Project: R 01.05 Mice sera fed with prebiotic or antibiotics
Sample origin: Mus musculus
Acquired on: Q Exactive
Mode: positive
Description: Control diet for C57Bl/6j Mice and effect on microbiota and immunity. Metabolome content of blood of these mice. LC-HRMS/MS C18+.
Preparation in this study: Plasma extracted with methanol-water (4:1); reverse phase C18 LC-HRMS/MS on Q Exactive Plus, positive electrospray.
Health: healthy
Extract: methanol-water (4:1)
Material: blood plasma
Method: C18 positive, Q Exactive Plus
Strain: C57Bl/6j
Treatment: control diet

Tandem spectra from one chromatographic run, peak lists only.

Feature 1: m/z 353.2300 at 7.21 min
71.0438 Th, 73
159.1177 Th, 76
253.1953 Th, 184
254.2036 Th, 165
261.2310 Th, 68
345.3045 Th, 82
353.2276 Th, 1000

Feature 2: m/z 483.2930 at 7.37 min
67.0550 Th, 25
69.0549 Th, 24
115.0370 Th, 110
126.0222 Th, 34
391.2451 Th, 126
465.2881 Th, 98
483.2935 Th, 1000

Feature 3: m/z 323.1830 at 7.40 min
55.0551 Th, 111
57.0708 Th, 37
67.0550 Th, 109
69.0707 Th, 80
81.0707 Th, 105
83.0862 Th, 70
90.1168 Th, 37
95.0865 Th, 55
97.1017 Th, 48
109.1018 Th, 58
119.0857 Th, 48
146.1688 Th, 38
150.0417 Th, 37
175.0795 Th, 46
188.8326 Th, 35
189.1649 Th, 65
207.1745 Th, 70
292.3601 Th, 44
323.1829 Th, 1000

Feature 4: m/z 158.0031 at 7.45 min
78.9977 Th, 137
95.0864 Th, 30
97.0082 Th, 553
106.9924 Th, 477
120.0240 Th, 70
125.0029 Th, 1000
130.0083 Th, 108
141.0183 Th, 42
148.0186 Th, 156

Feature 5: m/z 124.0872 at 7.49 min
68.9628 Th, 93
84.0654 Th, 97
96.0450 Th, 310
112.0398 Th, 387
124.0873 Th, 1000

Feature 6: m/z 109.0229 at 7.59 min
67.0550 Th, 1000
68.0502 Th, 559
72.9379 Th, 438
81.0707 Th, 493

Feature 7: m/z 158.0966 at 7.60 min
55.9352 Th, 37
57.0707 Th, 33
68.9613 Th, 28
78.9976 Th, 128
97.0082 Th, 563
102.0917 Th, 49
106.9925 Th, 384
120.0239 Th, 62
125.0028 Th, 878
130.0082 Th, 106
141.0182 Th, 83
148.0186 Th, 173
158.0966 Th, 1000

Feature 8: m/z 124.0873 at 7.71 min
79.9634 Th, 99
96.0450 Th, 170
112.0399 Th, 291
124.0870 Th, 1000

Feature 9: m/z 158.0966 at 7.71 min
55.9351 Th, 36
78.9977 Th, 133
97.0082 Th, 502
106.9925 Th, 360
112.0761 Th, 25
120.0240 Th, 75
125.0028 Th, 810
130.0082 Th, 100
141.0184 Th, 85
148.0186 Th, 136
158.0966 Th, 1000

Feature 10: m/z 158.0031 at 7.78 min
55.9353 Th, 34
78.9978 Th, 144
97.0082 Th, 669
106.9924 Th, 425
120.0240 Th, 78
125.0028 Th, 1000
130.0079 Th, 134
141.0183 Th, 71
148.0187 Th, 161
158.0030 Th, 39

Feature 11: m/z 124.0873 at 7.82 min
88.0952 Th, 81
96.0448 Th, 218
112.0397 Th, 454
124.0872 Th, 1000

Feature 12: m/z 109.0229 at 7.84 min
67.0550 Th, 1000
68.0503 Th, 380
68.9100 Th, 586
72.9379 Th, 271
87.0047 Th, 281

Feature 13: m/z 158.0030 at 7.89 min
55.9352 Th, 39
57.0706 Th, 31
78.9977 Th, 110
97.0082 Th, 647
106.9924 Th, 483
120.0237 Th, 79
125.0028 Th, 1000
130.0081 Th, 114
141.0182 Th, 56
148.0183 Th, 159

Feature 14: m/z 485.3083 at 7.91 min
58.8967 Th, 26
103.0695 Th, 25
115.0369 Th, 109
229.2417 Th, 27
290.2969 Th, 31
365.7365 Th, 31
370.8098 Th, 33
393.2612 Th, 180
446.4573 Th, 30
485.3086 Th, 1000

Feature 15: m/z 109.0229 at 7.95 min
59.8887 Th, 375
67.0551 Th, 1000
68.0501 Th, 493
81.0704 Th, 487

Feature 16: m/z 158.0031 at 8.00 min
78.9976 Th, 146
97.0081 Th, 660
106.9925 Th, 433
120.0238 Th, 74
125.0028 Th, 1000
130.0086 Th, 116
141.0185 Th, 47
148.0186 Th, 153

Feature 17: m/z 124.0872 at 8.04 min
52.9566 Th, 67
54.9023 Th, 59
96.0451 Th, 175
112.0399 Th, 308
124.0871 Th, 1000

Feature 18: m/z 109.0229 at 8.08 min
67.0551 Th, 1000
68.0504 Th, 514
72.9376 Th, 371
88.9711 Th, 303

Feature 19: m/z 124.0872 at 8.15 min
74.0664 Th, 65
81.1083 Th, 75
96.0450 Th, 128
112.0401 Th, 273
124.0873 Th, 1000

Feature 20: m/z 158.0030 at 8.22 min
55.9352 Th, 33
78.9977 Th, 149
97.0082 Th, 603
106.9924 Th, 419
112.0758 Th, 37
120.0240 Th, 82
125.0027 Th, 1000
130.0081 Th, 134
141.0186 Th, 48
148.0188 Th, 167
158.0034 Th, 32

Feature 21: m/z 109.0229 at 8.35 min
57.8958 Th, 304
67.0550 Th, 1000
68.0502 Th, 628
80.0501 Th, 330
81.0706 Th, 412

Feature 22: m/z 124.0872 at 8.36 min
50.9766 Th, 63
96.0450 Th, 155
112.0398 Th, 298
124.0871 Th, 1000

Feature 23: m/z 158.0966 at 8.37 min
55.9352 Th, 42
78.9977 Th, 93
97.0082 Th, 528
106.9925 Th, 359
120.0242 Th, 78
125.0028 Th, 720
130.0082 Th, 106
141.0186 Th, 91
148.0185 Th, 148
158.0966 Th, 1000

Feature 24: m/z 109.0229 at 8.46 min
67.0550 Th, 1000
68.0503 Th, 749
82.0647 Th, 329

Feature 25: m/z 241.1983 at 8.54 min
55.0551 Th, 58
55.9380 Th, 36
75.0269 Th, 427
81.0702 Th, 35
93.0372 Th, 1000
94.8971 Th, 34
111.0478 Th, 48
115.0581 Th, 39
116.0530 Th, 213
200.2008 Th, 68
213.2304 Th, 39
223.1710 Th, 46
241.1975 Th, 212

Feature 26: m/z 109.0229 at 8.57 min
67.0550 Th, 1000
68.0501 Th, 415
81.0705 Th, 229

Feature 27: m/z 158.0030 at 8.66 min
55.9353 Th, 38
56.0503 Th, 30
78.9977 Th, 159
97.0082 Th, 662
106.9924 Th, 432
120.0241 Th, 87
125.0028 Th, 1000
130.0081 Th, 134
141.0184 Th, 49
148.0185 Th, 179

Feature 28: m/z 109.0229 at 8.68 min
60.9356 Th, 322
67.0550 Th, 1000
68.0503 Th, 460
81.0708 Th, 423

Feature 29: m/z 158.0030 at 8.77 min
55.9352 Th, 33
78.9977 Th, 142
97.0082 Th, 650
106.9925 Th, 427
112.0759 Th, 35
120.0240 Th, 87
125.0028 Th, 1000
130.0081 Th, 110
141.0184 Th, 69
148.0186 Th, 160

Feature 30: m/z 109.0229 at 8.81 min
50.0511 Th, 320
59.0077 Th, 399
67.0550 Th, 1000
68.0503 Th, 446
72.9379 Th, 417
75.0440 Th, 322
90.9484 Th, 384

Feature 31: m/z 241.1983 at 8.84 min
55.0549 Th, 35
75.0268 Th, 291
81.0705 Th, 31
93.0372 Th, 1000
115.0581 Th, 35
116.0529 Th, 205
120.9707 Th, 32
200.2012 Th, 35
241.1979 Th, 234

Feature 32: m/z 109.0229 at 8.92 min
55.0552 Th, 401
63.0742 Th, 446
67.0550 Th, 803
67.9826 Th, 332
68.0502 Th, 1000
72.9378 Th, 438
75.0280 Th, 372
81.0708 Th, 530
90.9485 Th, 364

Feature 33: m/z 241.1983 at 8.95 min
71.0864 Th, 39
75.0268 Th, 278
81.0703 Th, 31
93.0372 Th, 1000
115.0580 Th, 64
116.0531 Th, 215
200.2012 Th, 39
241.1980 Th, 249

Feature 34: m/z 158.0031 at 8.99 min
58.0660 Th, 33
78.9977 Th, 129
97.0082 Th, 667
106.9924 Th, 466
120.0237 Th, 98
125.0028 Th, 1000
130.0080 Th, 141
130.0646 Th, 33
141.0184 Th, 72
148.0185 Th, 181

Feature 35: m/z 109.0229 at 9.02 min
67.0549 Th, 1000
68.0501 Th, 397
72.9380 Th, 619
81.0706 Th, 687

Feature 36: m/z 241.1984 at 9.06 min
69.0708 Th, 35
75.0268 Th, 369
93.0372 Th, 1000
115.0578 Th, 38
116.0529 Th, 201
200.2008 Th, 71
241.1984 Th, 260

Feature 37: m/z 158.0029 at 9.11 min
53.0394 Th, 32
78.9976 Th, 163
95.0864 Th, 32
97.0081 Th, 714
106.9924 Th, 459
120.0240 Th, 132
125.0027 Th, 1000
130.0083 Th, 139
141.0185 Th, 109
148.0186 Th, 176

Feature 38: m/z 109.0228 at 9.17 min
55.9352 Th, 488
67.0550 Th, 1000
68.0501 Th, 819
87.0048 Th, 622

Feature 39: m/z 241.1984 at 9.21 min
57.0709 Th, 38
67.0550 Th, 32
69.0706 Th, 32
75.0268 Th, 424
93.0372 Th, 1000
115.0579 Th, 61
116.0531 Th, 229
200.2012 Th, 101
201.1400 Th, 31
221.9330 Th, 32
241.1977 Th, 344

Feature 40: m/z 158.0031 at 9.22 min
78.9977 Th, 159
97.0082 Th, 589
106.9924 Th, 461
112.0759 Th, 38
120.0236 Th, 77
125.0028 Th, 1000
130.0083 Th, 144
141.0186 Th, 60
148.0186 Th, 148

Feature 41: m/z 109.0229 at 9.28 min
67.0549 Th, 994
68.0503 Th, 1000
72.9379 Th, 606
81.0704 Th, 663

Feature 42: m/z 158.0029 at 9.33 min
55.9352 Th, 37
78.9978 Th, 128
97.0082 Th, 704
106.9925 Th, 433
112.0758 Th, 38
112.1125 Th, 37
120.0240 Th, 92
125.0028 Th, 1000
130.0081 Th, 165
141.0184 Th, 55
148.0186 Th, 167

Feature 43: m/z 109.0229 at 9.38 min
55.9350 Th, 491
67.0550 Th, 896
68.0503 Th, 1000
70.9428 Th, 381
72.9379 Th, 667

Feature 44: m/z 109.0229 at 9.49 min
67.0549 Th, 1000
68.0505 Th, 659
72.9379 Th, 561
81.0705 Th, 526
87.0046 Th, 478
100.9646 Th, 338
101.0549 Th, 376

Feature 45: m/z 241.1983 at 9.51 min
57.0708 Th, 33
75.0268 Th, 401
93.0372 Th, 1000
115.0577 Th, 34
116.0530 Th, 208
200.2007 Th, 51
241.1977 Th, 271

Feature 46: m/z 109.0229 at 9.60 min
54.9989 Th, 337
56.9674 Th, 313
67.0551 Th, 1000
68.0503 Th, 706
87.0045 Th, 425

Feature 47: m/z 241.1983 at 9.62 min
55.0550 Th, 34
57.0708 Th, 37
67.0551 Th, 33
75.0268 Th, 353
93.0372 Th, 1000
95.0861 Th, 36
115.0579 Th, 53
116.0530 Th, 222
200.2008 Th, 58
241.1979 Th, 294

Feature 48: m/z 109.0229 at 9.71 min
67.0546 Th, 472
68.0503 Th, 1000
70.9424 Th, 445
90.9481 Th, 481

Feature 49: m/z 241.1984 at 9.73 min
57.0707 Th, 52
62.9903 Th, 35
67.0550 Th, 45
75.0268 Th, 370
81.0706 Th, 43
93.0372 Th, 1000
115.0577 Th, 46
116.0531 Th, 220
200.2005 Th, 61
227.2471 Th, 31
241.1975 Th, 266

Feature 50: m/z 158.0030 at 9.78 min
55.9352 Th, 49
78.9977 Th, 137
97.0082 Th, 724
106.9924 Th, 478
112.0763 Th, 37
112.1125 Th, 33
117.9597 Th, 35
120.0240 Th, 137
125.0028 Th, 1000
130.0081 Th, 145
141.0181 Th, 80
148.0183 Th, 226
158.0029 Th, 53

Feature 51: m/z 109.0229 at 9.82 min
67.0549 Th, 1000
68.0504 Th, 712
70.9424 Th, 368
72.9378 Th, 555
75.0228 Th, 390
87.0049 Th, 410
88.9532 Th, 422
92.0065 Th, 369
